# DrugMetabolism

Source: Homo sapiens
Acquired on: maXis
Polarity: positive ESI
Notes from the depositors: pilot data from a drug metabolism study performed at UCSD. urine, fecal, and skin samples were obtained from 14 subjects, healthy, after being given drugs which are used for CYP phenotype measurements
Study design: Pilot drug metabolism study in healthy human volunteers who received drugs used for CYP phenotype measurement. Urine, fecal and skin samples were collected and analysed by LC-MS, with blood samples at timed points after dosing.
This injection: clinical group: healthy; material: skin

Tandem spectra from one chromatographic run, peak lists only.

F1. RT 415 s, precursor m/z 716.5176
{"productMz": [81.0238, 101.0904, 115.0713, 115.1069, 117.0866, 173.1505, 174.1557, 175.1305, 185.1312, 214.1549, 231.1954, 233.1767, 243.1740, 272.1950, 289.2346, 291.2183, 301.2148, 429.2831],
 "ab": [314, 163, 96, 826, 489, 999, 140, 237, 370, 721, 236, 136, 310, 276, 177, 138, 187, 207]}

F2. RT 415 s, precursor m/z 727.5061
{"productMz": [115.1057, 117.0853, 173.1529, 185.1346, 214.1533, 231.1956, 243.1731, 244.1774, 272.6979, 301.2171, 371.2371, 608.3985, 717.5242, 724.8463, 725.0292, 725.5351, 725.5915, 727.5073],
 "ab": [19, 19, 40, 12, 29, 25, 22, 15, 17, 18, 11, 16, 10, 13, 84, 120, 54, 999]}

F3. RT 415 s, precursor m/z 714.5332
{"productMz": [81.0239, 101.0915, 115.1064, 117.0855, 157.1195, 173.1496, 174.1542, 175.1291, 185.1318, 214.1550, 231.1910, 232.1959, 233.1717, 243.1743, 272.1963, 272.7031, 289.2397, 429.2806],
 "ab": [386, 146, 805, 392, 108, 999, 150, 227, 425, 623, 190, 115, 315, 453, 353, 134, 189, 154]}

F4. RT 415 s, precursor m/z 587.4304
{"productMz": [83.0794, 87.0390, 99.0745, 108.0835, 115.0690, 117.0863, 118.0873, 137.1046, 157.1172, 166.1221, 175.1308, 176.1339, 195.1460, 204.1515, 233.1721, 255.2318, 291.2162, 349.2578],
 "ab": [76, 263, 233, 382, 361, 999, 80, 536, 136, 189, 606, 80, 120, 196, 338, 182, 226, 85]}

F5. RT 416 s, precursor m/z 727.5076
{"productMz": [101.0906, 115.1070, 173.1538, 175.1307, 185.1307, 214.1513, 231.1904, 243.1764, 272.1961, 272.6978, 290.2410, 309.2743, 664.4484, 685.4200, 717.0196, 725.0317, 725.5347, 727.5063],
 "ab": [9, 29, 22, 9, 17, 21, 19, 18, 29, 11, 9, 15, 13, 10, 11, 105, 85, 999]}

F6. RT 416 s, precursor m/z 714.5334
{"productMz": [81.0238, 101.0928, 115.0676, 115.1069, 117.0857, 173.1509, 174.1536, 175.1306, 185.1318, 214.1527, 231.1937, 243.1767, 272.1965, 272.6994, 289.2358, 301.2196, 313.1969, 429.2822],
 "ab": [420, 187, 107, 619, 496, 999, 120, 284, 462, 767, 545, 464, 290, 285, 125, 164, 106, 203]}

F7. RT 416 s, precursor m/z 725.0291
{"productMz": [115.1085, 117.0884, 173.1526, 185.1305, 214.1553, 243.1726, 272.1970, 301.7259, 330.2394, 429.2731, 551.3225, 552.3011, 607.3935, 663.4550, 664.4627, 685.4628, 722.5542, 725.0276],
 "ab": [204, 153, 372, 123, 230, 241, 208, 116, 145, 127, 228, 127, 329, 683, 368, 125, 138, 999]}

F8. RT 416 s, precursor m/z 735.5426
{"productMz": [115.0694, 115.1085, 117.0845, 173.1505, 175.1285, 176.1336, 231.1925, 232.1878, 233.1761, 234.1774, 292.2076, 349.2595, 365.1310, 433.3050, 732.5099, 733.4820, 733.5381, 734.0003],
 "ab": [253, 434, 458, 999, 642, 134, 291, 161, 455, 161, 131, 514, 134, 149, 155, 149, 208, 288]}

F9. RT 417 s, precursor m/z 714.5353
{"productMz": [81.0248, 101.0915, 115.1067, 116.1090, 117.0857, 173.1513, 174.1544, 175.1303, 185.1321, 214.1536, 231.1924, 233.1736, 243.1746, 272.1949, 272.6971, 289.2350, 301.2191, 371.2410],
 "ab": [367, 143, 610, 94, 446, 894, 104, 242, 522, 999, 315, 135, 537, 321, 118, 194, 275, 104]}

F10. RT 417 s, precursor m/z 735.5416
{"productMz": [115.1062, 117.0863, 137.1052, 159.1334, 173.1514, 174.1480, 175.1293, 203.1637, 231.1924, 232.1953, 233.1754, 283.1701, 291.2172, 349.2584, 733.4680, 733.5018, 733.9658, 733.9988],
 "ab": [843, 716, 164, 172, 999, 427, 782, 203, 169, 180, 305, 125, 136, 164, 139, 172, 155, 125]}

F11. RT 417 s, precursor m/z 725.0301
{"productMz": [99.0767, 115.1042, 115.9616, 117.0859, 173.1499, 185.1309, 214.1602, 231.1954, 272.1910, 486.3473, 551.3301, 607.3945, 608.3934, 663.4527, 664.4600, 665.4560, 723.0463, 725.0287],
 "ab": [123, 268, 133, 181, 623, 186, 164, 186, 388, 146, 220, 386, 130, 999, 414, 123, 128, 838]}

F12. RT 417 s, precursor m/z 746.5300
{"productMz": [87.0389, 99.0747, 101.0907, 108.0797, 115.0689, 115.1068, 117.0869, 137.1026, 157.1199, 166.1247, 173.1505, 175.1293, 176.1341, 214.1528, 231.1927, 233.1741, 291.2156, 447.2952],
 "ab": [172, 342, 387, 520, 280, 430, 999, 439, 201, 416, 223, 578, 158, 169, 158, 727, 364, 207]}

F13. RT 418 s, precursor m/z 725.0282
{"productMz": [115.1078, 117.0854, 173.1516, 175.1307, 185.1329, 214.1537, 231.1975, 233.1684, 243.1732, 272.1977, 330.2411, 551.3266, 607.3996, 663.4534, 664.4541, 716.5165, 717.0244, 725.0294],
 "ab": [329, 155, 246, 112, 198, 330, 116, 145, 213, 203, 100, 79, 96, 387, 154, 115, 93, 999]}

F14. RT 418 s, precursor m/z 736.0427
{"productMz": [108.0806, 115.0642, 115.1069, 117.0859, 159.1316, 173.1521, 175.1299, 233.1743, 289.2411, 291.2115, 291.7206, 349.2603, 407.3020, 433.3118, 465.3397, 733.4869, 733.9868, 734.4907],
 "ab": [129, 88, 737, 665, 132, 999, 461, 391, 97, 185, 81, 114, 165, 110, 86, 134, 275, 206]}

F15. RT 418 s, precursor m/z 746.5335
{"productMz": [87.0369, 99.0753, 101.0910, 108.0804, 115.0706, 115.1058, 117.0863, 137.1026, 157.1178, 166.1259, 173.1521, 175.1295, 195.1443, 215.1468, 233.1733, 243.1817, 273.1947, 291.2159],
 "ab": [212, 312, 179, 574, 255, 258, 999, 340, 188, 358, 427, 624, 146, 162, 682, 157, 161, 263]}

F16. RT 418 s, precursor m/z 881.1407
{"productMz": [87.0384, 99.0756, 101.0914, 108.0794, 115.0723, 117.0865, 137.1033, 157.1181, 175.1302, 176.1336, 195.1448, 204.1509, 233.1729, 262.1965, 291.2143, 309.2268, 367.2650, 599.4304],
 "ab": [210, 200, 283, 427, 420, 716, 318, 206, 999, 193, 275, 394, 716, 446, 606, 228, 169, 221]}

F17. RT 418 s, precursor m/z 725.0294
{"productMz": [81.0250, 115.1091, 117.0868, 173.1493, 185.1310, 214.1535, 231.1938, 233.1737, 243.1761, 272.1949, 272.6996, 301.2182, 301.7203, 495.2704, 551.3268, 663.4549, 664.4580, 725.0334],
 "ab": [101, 262, 100, 334, 216, 226, 287, 130, 233, 165, 110, 198, 100, 95, 95, 439, 158, 999]}

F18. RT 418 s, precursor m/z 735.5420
{"productMz": [115.1067, 117.0860, 145.1193, 173.1517, 174.1493, 175.1308, 203.1593, 217.1830, 227.1987, 231.1566, 231.1948, 232.1880, 233.1723, 291.2169, 349.2586, 407.2975, 733.4913, 733.9837],
 "ab": [987, 512, 104, 999, 149, 701, 110, 106, 118, 118, 408, 126, 328, 232, 169, 190, 416, 410]}

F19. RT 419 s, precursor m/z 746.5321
{"productMz": [99.0748, 101.0902, 108.0795, 115.0698, 115.1069, 117.0855, 137.1026, 157.1190, 166.1259, 173.1500, 175.1293, 195.1429, 214.1515, 215.1473, 233.1736, 273.1913, 291.2180, 563.3787],
 "ab": [231, 247, 552, 247, 463, 999, 501, 400, 266, 531, 920, 280, 294, 257, 633, 175, 173, 198]}

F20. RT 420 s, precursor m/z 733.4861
{"productMz": [99.0774, 101.0920, 115.1068, 117.0861, 173.1510, 174.1406, 175.1290, 215.1589, 231.1948, 233.1705, 291.2166, 292.2159, 465.3461, 729.5132, 729.5665, 730.0095, 730.5091, 733.4914],
 "ab": [162, 130, 531, 999, 957, 197, 851, 153, 230, 301, 151, 151, 139, 427, 139, 199, 169, 369]}

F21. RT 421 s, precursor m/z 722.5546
{"productMz": [115.1054, 117.0820, 137.1015, 173.1521, 185.1321, 214.1552, 231.1947, 233.1723, 243.1740, 272.1985, 283.2610, 301.2115, 411.3597, 429.2680, 607.3974, 663.4571, 664.4592, 722.5483],
 "ab": [811, 237, 259, 942, 482, 999, 478, 223, 561, 421, 416, 315, 241, 219, 513, 631, 245, 381]}

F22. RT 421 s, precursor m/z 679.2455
{"productMz": [117.0915, 337.1035, 338.1027, 365.1351, 366.1372, 367.1398],
 "ab": [30, 490, 64, 999, 217, 32]}

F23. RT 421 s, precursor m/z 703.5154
{"productMz": [99.0753, 101.0881, 108.0795, 115.0704, 115.1073, 117.0863, 173.1507, 174.1537, 175.1304, 203.1608, 231.1943, 233.1717, 234.1756, 291.2168, 292.2179, 349.2563, 365.1353, 407.2933],
 "ab": [76, 82, 88, 85, 474, 999, 570, 54, 573, 49, 77, 327, 84, 159, 52, 76, 380, 76]}

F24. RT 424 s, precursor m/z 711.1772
{"productMz": [87.0379, 99.0767, 117.0850, 137.1031, 173.1536, 175.1279, 185.1241, 195.1478, 204.1529, 215.1609, 233.1687, 365.1377, 366.1391, 387.2406, 505.3452, 707.5870, 708.5837, 709.5828],
 "ab": [95, 170, 315, 112, 104, 73, 76, 175, 101, 99, 155, 999, 652, 140, 108, 186, 252, 84]}

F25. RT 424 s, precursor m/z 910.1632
{"productMz": [87.0385, 99.0737, 101.0894, 115.0717, 117.0842, 137.1013, 157.1189, 159.1348, 166.1263, 175.1290, 195.1526, 231.1580, 233.1731, 262.1958, 291.2192, 291.7164, 407.3030, 503.4068],
 "ab": [158, 158, 216, 265, 364, 197, 270, 282, 214, 999, 216, 190, 843, 175, 655, 165, 184, 158]}

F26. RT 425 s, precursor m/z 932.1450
{"productMz": [157.1176, 175.1308, 200.1225, 204.1585, 244.1684, 273.1863, 563.3716, 621.4171, 679.4697, 771.4242, 795.5459, 823.1929, 928.6472, 929.1589, 929.6617, 930.1762, 930.6345, 932.1436],
 "ab": [42, 47, 27, 32, 36, 30, 34, 30, 37, 30, 33, 31, 56, 117, 95, 92, 87, 999]}

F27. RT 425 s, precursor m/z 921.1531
{"productMz": [99.0765, 115.0707, 117.0859, 157.1200, 175.1290, 186.1199, 215.1436, 233.1740, 244.1661, 264.1789, 273.1829, 331.2312, 360.7549, 505.3363, 621.4208, 679.4563, 737.5059, 917.1323],
 "ab": [330, 402, 869, 364, 999, 402, 626, 397, 443, 340, 397, 586, 408, 292, 613, 443, 340, 446]}

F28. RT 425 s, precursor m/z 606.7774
{"productMz": [79.0603, 87.0350, 99.0736, 108.0811, 117.0850, 118.0908, 137.1036, 146.1071, 159.1329, 175.1306, 195.1527, 233.1738, 235.0534, 291.2050, 349.2596, 365.1353, 425.3082, 541.4055],
 "ab": [157, 105, 162, 622, 570, 110, 226, 99, 110, 999, 204, 336, 99, 121, 160, 116, 201, 110]}

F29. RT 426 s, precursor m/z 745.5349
{"productMz": [99.0755, 101.0892, 108.0809, 115.0723, 115.1063, 117.0862, 137.1024, 166.1243, 173.1511, 175.1293, 195.1475, 214.1527, 215.1382, 215.1595, 233.1696, 243.1766, 272.1975, 291.2146],
 "ab": [165, 260, 343, 187, 136, 999, 348, 241, 249, 648, 165, 153, 177, 184, 399, 269, 151, 195]}

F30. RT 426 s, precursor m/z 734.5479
{"productMz": [99.0749, 115.0703, 115.1074, 117.0856, 173.1519, 174.1409, 175.1304, 176.1306, 186.1213, 203.1592, 231.1955, 232.1790, 233.1776, 290.7281, 291.2164, 292.2181, 349.2572, 407.2972],
 "ab": [97, 203, 579, 999, 605, 103, 949, 67, 78, 111, 163, 66, 485, 87, 188, 68, 70, 70]}

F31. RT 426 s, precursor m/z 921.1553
{"productMz": [117.0863, 157.1002, 175.1275, 186.1200, 206.1369, 215.1404, 244.1628, 273.1853, 302.2069, 331.2256, 447.2924, 505.3434, 563.3797, 679.4628, 680.4568, 737.5155, 795.5361, 853.5944],
 "ab": [510, 462, 438, 903, 561, 599, 999, 729, 821, 517, 510, 540, 540, 376, 404, 410, 650, 455]}

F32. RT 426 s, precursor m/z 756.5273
{"productMz": [99.0752, 157.1197, 166.1259, 173.1545, 175.1291, 214.1555, 247.8261, 261.1346, 305.8697, 438.7964, 467.3110, 467.8123, 496.8391, 505.3324, 554.8695, 754.0456, 754.5634, 756.5269],
 "ab": [64, 66, 40, 54, 80, 37, 39, 55, 46, 40, 66, 61, 41, 44, 39, 88, 151, 999]}

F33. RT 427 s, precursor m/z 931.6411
{"productMz": [87.0380, 175.1322, 186.1211, 215.1156, 233.1670, 264.1220, 273.1878, 274.1936, 505.3356, 563.3821, 621.4069, 679.4499, 680.4634, 795.5540, 815.9160, 929.1657, 929.6772, 931.6434],
 "ab": [21, 41, 32, 20, 18, 23, 25, 17, 29, 18, 35, 17, 24, 18, 19, 70, 66, 999]}

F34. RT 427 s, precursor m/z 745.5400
{"productMz": [81.0250, 99.0742, 101.0914, 108.0799, 115.0703, 115.1069, 117.0862, 118.0885, 137.1018, 173.1499, 175.1294, 185.1316, 214.1548, 231.1936, 233.1729, 243.1747, 272.1944, 291.2150],
 "ab": [184, 428, 239, 274, 424, 510, 999, 173, 219, 767, 694, 472, 590, 201, 832, 465, 306, 179]}

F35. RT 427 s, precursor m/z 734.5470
{"productMz": [99.0745, 101.0917, 115.1070, 116.1072, 117.0862, 137.1031, 173.1508, 174.1500, 175.1299, 203.1540, 231.1956, 233.1729, 262.1905, 291.2169, 292.2273, 407.3008, 677.5518, 679.4597],
 "ab": [124, 144, 692, 96, 999, 107, 626, 191, 760, 117, 219, 661, 89, 216, 96, 96, 89, 89]}

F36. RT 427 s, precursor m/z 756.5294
{"productMz": [117.0857, 157.1192, 159.1360, 173.1473, 185.1354, 214.1552, 233.1727, 234.1785, 243.1729, 306.2064, 331.2397, 409.7623, 438.2963, 554.3774, 621.4185, 754.0544, 754.5681, 756.5292],
 "ab": [25, 24, 27, 54, 52, 28, 56, 28, 50, 30, 26, 28, 56, 28, 27, 119, 39, 999]}

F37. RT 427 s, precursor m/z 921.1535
{"productMz": [157.0998, 175.1295, 186.1220, 215.1430, 244.1667, 273.1917, 302.2098, 302.7104, 331.2255, 360.2479, 389.2561, 447.2880, 563.3729, 621.4268, 679.4568, 737.4998, 738.5049, 853.5851],
 "ab": [532, 698, 664, 999, 996, 501, 545, 440, 617, 403, 511, 498, 484, 989, 725, 633, 539, 460]}

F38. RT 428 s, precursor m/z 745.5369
{"productMz": [81.0253, 99.0753, 101.0901, 108.0815, 115.1065, 117.0862, 137.1045, 166.1243, 173.1509, 175.1301, 185.1317, 214.1532, 231.1934, 233.1707, 243.1749, 272.1936, 301.2188, 349.2588],
 "ab": [230, 265, 210, 471, 776, 663, 243, 266, 999, 903, 276, 984, 438, 421, 719, 316, 242, 207]}

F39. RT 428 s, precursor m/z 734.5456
{"productMz": [99.0744, 101.0911, 115.0714, 115.1066, 116.1075, 117.0860, 135.0951, 136.1035, 159.1366, 173.1513, 174.1495, 175.1295, 231.1937, 233.1729, 234.1766, 291.2211, 349.2564, 407.2953],
 "ab": [113, 87, 96, 672, 59, 999, 54, 51, 65, 719, 102, 735, 54, 456, 72, 169, 82, 123]}

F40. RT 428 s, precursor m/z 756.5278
{"productMz": [99.0745, 101.0912, 115.1089, 117.0866, 173.1491, 175.1306, 185.1313, 214.1569, 231.1954, 233.1724, 243.1783, 389.2595, 409.7713, 496.8280, 505.3284, 754.0466, 754.5511, 756.5306],
 "ab": [13, 14, 46, 36, 48, 33, 22, 19, 19, 13, 22, 14, 13, 14, 13, 101, 87, 999]}

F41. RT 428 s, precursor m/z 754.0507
{"productMz": [81.0237, 115.1083, 173.1489, 175.1315, 214.1528, 233.1748, 243.1722, 244.1618, 273.1860, 360.2523, 380.2444, 389.2488, 409.2742, 427.7949, 429.2826, 621.4166, 745.5372, 754.0472],
 "ab": [192, 207, 581, 346, 355, 226, 361, 261, 299, 299, 327, 198, 182, 267, 305, 245, 207, 999]}

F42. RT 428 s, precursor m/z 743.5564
{"productMz": [81.0240, 99.0742, 101.0894, 108.0794, 115.1065, 117.0850, 137.1051, 157.1196, 166.1244, 173.1495, 175.1293, 185.1326, 214.1549, 231.1957, 233.1727, 243.1747, 272.1938, 289.2391],
 "ab": [439, 199, 187, 227, 584, 621, 173, 173, 179, 774, 851, 654, 999, 318, 531, 435, 324, 261]}

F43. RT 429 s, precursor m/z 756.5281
{"productMz": [99.0759, 101.0921, 115.0701, 115.1097, 117.0867, 166.1260, 173.1499, 175.1285, 214.1533, 215.1412, 231.1922, 233.1693, 272.1947, 305.8756, 438.2909, 754.0498, 754.5466, 756.5275],
 "ab": [12, 15, 13, 45, 29, 15, 29, 18, 24, 16, 17, 20, 20, 16, 14, 134, 137, 999]}

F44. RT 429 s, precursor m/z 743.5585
{"productMz": [81.0251, 99.0739, 108.0804, 115.1064, 117.0859, 137.1044, 166.1246, 173.1507, 175.1315, 185.1323, 214.1528, 231.1930, 233.1731, 243.1742, 272.1973, 291.2178, 301.2165, 429.2826],
 "ab": [428, 277, 200, 693, 999, 267, 231, 865, 545, 427, 912, 468, 521, 648, 575, 205, 342, 271]}

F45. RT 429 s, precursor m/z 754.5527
{"productMz": [115.0718, 115.1086, 117.0863, 173.1510, 175.1301, 214.1543, 233.1775, 267.1768, 272.1993, 301.7219, 371.2454, 409.2626, 429.2904, 467.8075, 525.8431, 751.5888, 752.0805, 754.5549],
 "ab": [220, 335, 201, 297, 213, 382, 171, 128, 201, 162, 186, 231, 126, 147, 126, 160, 124, 999]}

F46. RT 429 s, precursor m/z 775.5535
{"productMz": [115.1075, 117.0868, 173.1509, 175.1319, 185.1329, 214.1540, 231.1805, 233.1682, 243.1761, 244.1651, 269.7208, 272.1985, 289.2354, 298.7412, 301.2176, 330.2432, 679.4590, 746.0468],
 "ab": [619, 419, 999, 163, 158, 472, 190, 179, 348, 148, 161, 472, 145, 166, 245, 248, 150, 153]}

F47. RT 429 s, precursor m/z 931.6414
{"productMz": [99.0730, 206.1010, 229.1328, 291.2241, 302.2108, 331.2387, 389.2578, 447.3046, 506.3449, 563.3864, 607.4135, 680.4656, 737.5027, 795.5484, 854.5809, 929.1693, 929.6713, 931.6452],
 "ab": [17, 19, 24, 20, 22, 18, 32, 22, 22, 26, 20, 17, 40, 45, 30, 128, 96, 999]}

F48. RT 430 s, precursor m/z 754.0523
{"productMz": [81.0252, 101.0917, 108.0790, 115.1074, 117.0864, 173.1509, 175.1322, 185.1380, 214.1550, 231.1931, 233.1716, 243.1755, 467.3087, 505.3374, 563.3652, 751.5803, 752.0681, 754.0516],
 "ab": [132, 132, 171, 411, 183, 596, 239, 107, 181, 162, 142, 228, 107, 132, 127, 191, 127, 999]}

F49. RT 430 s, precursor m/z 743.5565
{"productMz": [81.0245, 101.0910, 108.0784, 115.0700, 115.1067, 117.0864, 166.1235, 173.1495, 175.1303, 185.1322, 214.1535, 231.1947, 233.1742, 243.1752, 272.1985, 291.2183, 301.2181, 330.2393],
 "ab": [249, 240, 150, 198, 541, 665, 122, 999, 398, 388, 738, 338, 319, 437, 352, 196, 256, 162]}

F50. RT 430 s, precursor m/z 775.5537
{"productMz": [101.0888, 115.1071, 117.0863, 159.1345, 173.1494, 175.1307, 185.1345, 214.1549, 231.1937, 243.1751, 272.1955, 272.6996, 301.2147, 301.7195, 330.2418, 359.7617, 439.3011, 487.3255],
 "ab": [157, 585, 228, 213, 999, 203, 176, 354, 296, 205, 496, 203, 157, 130, 141, 196, 159, 139]}

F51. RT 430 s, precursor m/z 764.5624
{"productMz": [99.0749, 108.0810, 115.0691, 115.1063, 117.0862, 118.0896, 137.1053, 159.1281, 173.1500, 175.1319, 176.1318, 195.1437, 231.1925, 233.1755, 291.2153, 349.2581, 762.5082, 763.0117],
 "ab": [176, 156, 349, 635, 944, 266, 315, 234, 780, 999, 193, 182, 165, 373, 557, 214, 607, 508]}

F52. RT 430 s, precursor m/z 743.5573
{"productMz": [81.0251, 101.0912, 108.0802, 115.1065, 117.0858, 173.1509, 174.1541, 175.1293, 185.1310, 214.1536, 231.1928, 233.1711, 243.1749, 272.1959, 291.2159, 301.2183, 330.2409, 429.2817],
 "ab": [276, 229, 175, 527, 597, 999, 108, 474, 368, 907, 317, 339, 590, 388, 103, 289, 108, 101]}

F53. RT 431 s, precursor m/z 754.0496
{"productMz": [99.0737, 108.0815, 115.1061, 117.0854, 173.1511, 185.1325, 214.1558, 215.1495, 231.1897, 233.1777, 243.1731, 272.1982, 496.8264, 525.3580, 563.3809, 677.4618, 751.5239, 754.0527],
 "ab": [104, 92, 347, 107, 188, 183, 105, 81, 118, 126, 226, 195, 85, 91, 94, 101, 88, 999]}

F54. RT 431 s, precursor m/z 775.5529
{"productMz": [101.0953, 115.1064, 117.0867, 173.1494, 174.1519, 175.1300, 185.1300, 214.1509, 231.1936, 233.1760, 243.1756, 272.1928, 272.6958, 301.2141, 359.2598, 438.7837, 447.2985, 771.6020],
 "ab": [161, 999, 467, 755, 156, 426, 228, 558, 454, 322, 345, 356, 223, 260, 239, 358, 169, 140]}

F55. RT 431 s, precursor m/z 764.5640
{"productMz": [101.0911, 108.0811, 115.0692, 115.1070, 117.0857, 137.1061, 157.1189, 166.1206, 173.1508, 175.1292, 231.1897, 233.1729, 291.2160, 349.2573, 425.3153, 581.4199, 762.5018, 763.0090],
 "ab": [328, 289, 345, 712, 662, 194, 250, 384, 627, 999, 245, 735, 317, 278, 134, 178, 476, 412]}

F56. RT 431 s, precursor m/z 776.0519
{"productMz": [99.0741, 101.0885, 115.1078, 117.0861, 157.1183, 173.1507, 174.1535, 175.1275, 185.1335, 214.1525, 231.1932, 233.1747, 243.1737, 255.1554, 272.2003, 301.2171, 302.2221, 330.2381],
 "ab": [246, 163, 612, 434, 133, 999, 168, 121, 133, 477, 393, 157, 375, 217, 320, 241, 132, 205]}

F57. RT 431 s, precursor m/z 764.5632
{"productMz": [87.0356, 101.0907, 115.0709, 115.1070, 117.0854, 157.1243, 166.1223, 173.1505, 175.1297, 195.1474, 231.1935, 232.1881, 233.1728, 291.2146, 349.2578, 465.3442, 762.5063, 763.0161],
 "ab": [126, 271, 200, 470, 999, 124, 163, 414, 794, 163, 139, 135, 362, 268, 168, 116, 205, 245]}

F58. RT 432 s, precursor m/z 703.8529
{"productMz": [87.0361, 99.0741, 108.0800, 115.0704, 117.0857, 118.0887, 157.1160, 175.1302, 176.1265, 195.1438, 204.1541, 233.1740, 262.1941, 291.2112, 320.2453, 365.0928, 365.1332, 425.3188],
 "ab": [125, 177, 170, 139, 635, 156, 134, 744, 118, 232, 161, 266, 139, 114, 163, 107, 999, 116]}

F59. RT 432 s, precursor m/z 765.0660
{"productMz": [99.0741, 101.0904, 108.0801, 115.0712, 115.1065, 117.0857, 157.1177, 166.1254, 173.1509, 175.1298, 224.1667, 231.1908, 233.1725, 291.2209, 367.2728, 679.4651, 762.5045, 763.5051],
 "ab": [318, 274, 250, 233, 694, 999, 196, 306, 849, 783, 225, 187, 887, 233, 192, 204, 473, 439]}

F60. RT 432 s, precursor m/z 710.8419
{"productMz": [87.0366, 99.0724, 101.0921, 108.0810, 115.0707, 117.0862, 137.1024, 159.1358, 166.1256, 175.1288, 215.1524, 233.1710, 273.1867, 365.1361, 366.1389, 447.2917, 679.4724, 707.5901],
 "ab": [215, 177, 112, 366, 140, 456, 222, 116, 254, 230, 268, 209, 204, 999, 337, 143, 117, 132]}

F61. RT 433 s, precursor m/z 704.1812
{"productMz": [99.0754, 101.0898, 108.0835, 115.0724, 117.0856, 133.0822, 137.1056, 166.1156, 175.1296, 224.1747, 233.1743, 262.1852, 291.2191, 300.2138, 365.1360, 366.1413, 411.3709, 541.3998],
 "ab": [243, 81, 184, 324, 517, 74, 263, 136, 429, 72, 315, 92, 121, 72, 999, 92, 81, 136]}

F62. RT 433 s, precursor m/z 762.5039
{"productMz": [108.0796, 115.0726, 115.1054, 117.0864, 137.1025, 166.1214, 173.1489, 175.1303, 231.1881, 233.1749, 261.2026, 262.1969, 291.2138, 349.2609, 445.2292, 758.5355, 759.0301, 762.5087],
 "ab": [191, 135, 371, 999, 120, 222, 672, 464, 227, 422, 173, 133, 420, 182, 127, 300, 222, 126]}

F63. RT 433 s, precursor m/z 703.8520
{"productMz": [87.0383, 101.0897, 108.0813, 115.0689, 117.0855, 118.0891, 137.1034, 166.1241, 173.1123, 175.1308, 176.1330, 204.1527, 233.1728, 285.2461, 365.1341, 366.1372, 367.2711, 425.3018],
 "ab": [127, 89, 380, 227, 450, 68, 146, 103, 64, 394, 88, 96, 285, 62, 999, 155, 80, 90]}

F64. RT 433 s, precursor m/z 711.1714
{"productMz": [115.0709, 117.0854, 137.1039, 157.0978, 157.1198, 166.1256, 175.1316, 195.1447, 233.1699, 272.1847, 291.2167, 302.2071, 365.1348, 366.1367, 366.1632, 367.1379, 505.3344, 707.5566],
 "ab": [137, 475, 110, 117, 116, 215, 385, 155, 334, 112, 117, 112, 999, 195, 117, 163, 130, 121]}

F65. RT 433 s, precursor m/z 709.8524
{"productMz": [87.0381, 108.0819, 115.0714, 117.0848, 137.1036, 175.1278, 186.1190, 195.1500, 195.8024, 206.1380, 215.1464, 233.1749, 273.1880, 291.2154, 365.1356, 366.1428, 621.4130, 707.5869],
 "ab": [98, 144, 101, 92, 90, 80, 64, 81, 63, 61, 68, 90, 64, 64, 999, 273, 81, 71]}

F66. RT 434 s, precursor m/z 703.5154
{"productMz": [87.0382, 99.0728, 99.0860, 101.0933, 108.0805, 115.0708, 117.0869, 118.0888, 137.1049, 166.1302, 175.1319, 195.1465, 204.1504, 233.1740, 291.2153, 349.2556, 365.1328, 366.1391],
 "ab": [145, 93, 86, 68, 142, 183, 269, 68, 85, 158, 228, 100, 85, 234, 169, 88, 999, 77]}

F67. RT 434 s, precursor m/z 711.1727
{"productMz": [108.0798, 117.0850, 137.1027, 157.1152, 175.1267, 186.1195, 215.1471, 233.1736, 254.1795, 264.1713, 273.1823, 331.2020, 365.1336, 366.1382, 505.3240, 621.4156, 679.4618, 709.5947],
 "ab": [315, 275, 305, 358, 161, 207, 159, 368, 207, 131, 161, 139, 999, 583, 144, 225, 134, 220]}

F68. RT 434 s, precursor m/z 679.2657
{"productMz": [337.1052, 338.1092, 359.1061, 365.1347, 366.1373],
 "ab": [454, 74, 25, 999, 242]}

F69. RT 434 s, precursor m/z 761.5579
{"productMz": [87.0385, 99.0765, 101.0905, 108.0811, 115.0713, 115.1079, 117.0866, 137.1042, 157.1198, 166.1259, 173.1504, 175.1307, 176.1358, 233.1729, 291.2128, 757.5293, 758.0350, 758.5309],
 "ab": [42, 57, 93, 87, 44, 109, 275, 81, 77, 92, 227, 222, 39, 229, 71, 999, 676, 304]}

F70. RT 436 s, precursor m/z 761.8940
{"productMz": [87.0374, 99.0740, 108.0821, 115.0698, 115.1073, 117.0863, 137.1040, 157.1204, 166.1264, 173.1482, 174.1386, 175.1284, 233.1701, 425.3061, 541.3881, 757.5379, 758.0337, 758.5413],
 "ab": [110, 383, 275, 175, 134, 999, 179, 167, 198, 213, 122, 807, 534, 136, 113, 128, 443, 224]}

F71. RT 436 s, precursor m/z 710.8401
{"productMz": [99.0766, 101.0900, 108.0822, 115.0719, 117.0841, 137.1015, 175.1297, 195.1498, 233.1700, 235.1608, 302.2039, 317.8929, 365.1346, 366.1422, 367.1374, 389.2490, 447.2821, 505.3234],
 "ab": [85, 81, 90, 93, 142, 77, 127, 80, 118, 47, 46, 62, 999, 183, 60, 51, 62, 71]}

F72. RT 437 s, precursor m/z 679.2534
{"productMz": [337.1041, 338.1028, 365.1372, 366.1386],
 "ab": [407, 43, 999, 194]}

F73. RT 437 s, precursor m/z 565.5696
{"productMz": [211.8826, 214.1159, 243.0532, 265.2572, 281.2630, 281.3003, 282.2785, 283.2542, 283.2791, 299.3082, 300.3056, 309.3290, 310.3129, 311.3141, 327.3333, 562.5273, 563.3796, 565.5726],
 "ab": [82, 95, 84, 93, 106, 163, 999, 139, 103, 185, 98, 147, 406, 98, 191, 82, 120, 836]}

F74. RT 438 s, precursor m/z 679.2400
{"productMz": [337.1043, 338.1064, 365.1357, 366.1360],
 "ab": [428, 85, 999, 178]}
